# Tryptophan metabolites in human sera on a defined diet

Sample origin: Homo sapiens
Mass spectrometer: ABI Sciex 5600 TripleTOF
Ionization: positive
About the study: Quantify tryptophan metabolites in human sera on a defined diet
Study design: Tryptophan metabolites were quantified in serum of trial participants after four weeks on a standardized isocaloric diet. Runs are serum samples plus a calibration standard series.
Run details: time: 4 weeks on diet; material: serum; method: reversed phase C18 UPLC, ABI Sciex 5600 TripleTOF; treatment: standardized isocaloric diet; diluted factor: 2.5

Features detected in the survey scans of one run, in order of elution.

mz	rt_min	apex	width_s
141.068	3.03	1.2e2	9
113.070	3.03	1.2e2	16
84.087	3.07	5.4e2	9
102.099	3.07	3.7e2	9
239.262	3.07	6.8e1	28
217.128	3.11	4.9e2	48
174.129	3.11	1.1e2	16
223.085	3.11	9.4e1	51
218.128	3.11	9.4e1	14
218.010	3.15	2.7e2	11
126.975	3.15	1.8e2	53
115.049	3.15	1.1e2	21
221.178	3.15	1.0e2	78
75.049	3.15	6.0e1	147
185.101	3.18	7.0e2	18
340.200	3.18	6.4e2	9
225.098	3.18	6.1e2	12
180.082	3.18	5.4e2	7
112.085	3.18	5.1e2	11
194.137	3.18	3.9e2	9
142.099	3.18	3.2e2	12
195.141	3.18	2.7e2	34
167.085	3.18	2.4e2	12
149.073	3.18	2.2e2	16
140.083	3.18	2.1e2	16
275.920	3.18	2.1e2	39
241.279	3.18	2.0e2	39
202.973	3.18	1.9e2	21
225.281	3.18	1.9e2	28
381.324	3.18	1.8e2	14
121.076	3.18	1.8e2	11
116.080	3.18	1.7e2	11
157.099	3.18	1.7e2	9
98.992	3.18	1.6e2	30
135.957	3.18	1.4e2	57
132.078	3.18	1.2e2	44
171.014	3.18	1.2e2	32
271.290	3.18	1.1e2	16
371.361	3.18	1.0e2	32
109.037	3.18	9.3e1	55
355.150	3.18	9.1e1	18
119.097	3.18	9.0e1	46
143.095	3.18	7.4e1	11
171.120	3.18	5.4e1	28
109.073	3.22	3.4e2	16
55.011	3.22	2.4e2	39
127.087	3.22	2.1e2	9
81.075	3.22	1.8e2	16
111.053	3.22	1.5e2	9
119.061	3.22	7.5e1	25
70.996	3.22	4.5e1	71
79.059	3.22	4.1e1	21
220.135	3.26	5.5e2	18
130.062	3.26	4.2e2	23
465.503	3.26	4.0e2	9
157.981	3.26	3.8e2	16
208.965	3.26	3.7e2	48
99.050	3.26	3.5e2	12
139.089	3.26	3.5e2	18
145.063	3.26	3.5e2	18
126.067	3.26	3.2e2	14
302.043	3.26	3.2e2	12
149.106	3.26	3.1e2	48
197.934	3.26	3.1e2	11
193.938	3.26	2.9e2	12
173.096	3.26	2.7e2	14
156.981	3.26	2.6e2	34
258.916	3.26	2.6e2	16
175.136	3.26	2.6e2	7
115.097	3.26	2.5e2	12
167.934	3.26	2.2e2	30
167.089	3.26	2.2e2	16
219.197	3.26	2.2e2	34
143.047	3.26	2.2e2	16
132.113	3.26	2.1e2	12
142.980	3.26	2.1e2	12
161.987	3.26	2.0e2	25
141.105	3.26	1.9e2	14
184.117	3.26	1.9e2	14
270.308	3.26	1.7e2	12
335.167	3.26	1.7e2	37
195.093	3.26	1.6e2	25
107.959	3.26	1.4e2	32
104.017	3.26	1.4e2	14
99.088	3.26	1.4e2	11
123.091	3.26	1.3e2	9
322.181	3.26	1.2e2	9
110.970	3.26	1.2e2	18
161.112	3.26	1.2e2	30
99.956	3.26	1.2e2	18
85.947	3.26	1.1e2	46
217.884	3.26	1.0e2	25
155.193	3.26	8.6e1	9
61.043	3.30	4.8e2	34
55.937	3.30	2.9e2	18
97.073	3.30	1.3e2	21
59.052	3.30	1.2e2	41
53.847	3.30	8.4e1	143
203.167	3.30	7.9e1	34
128.118	3.30	7.8e1	21
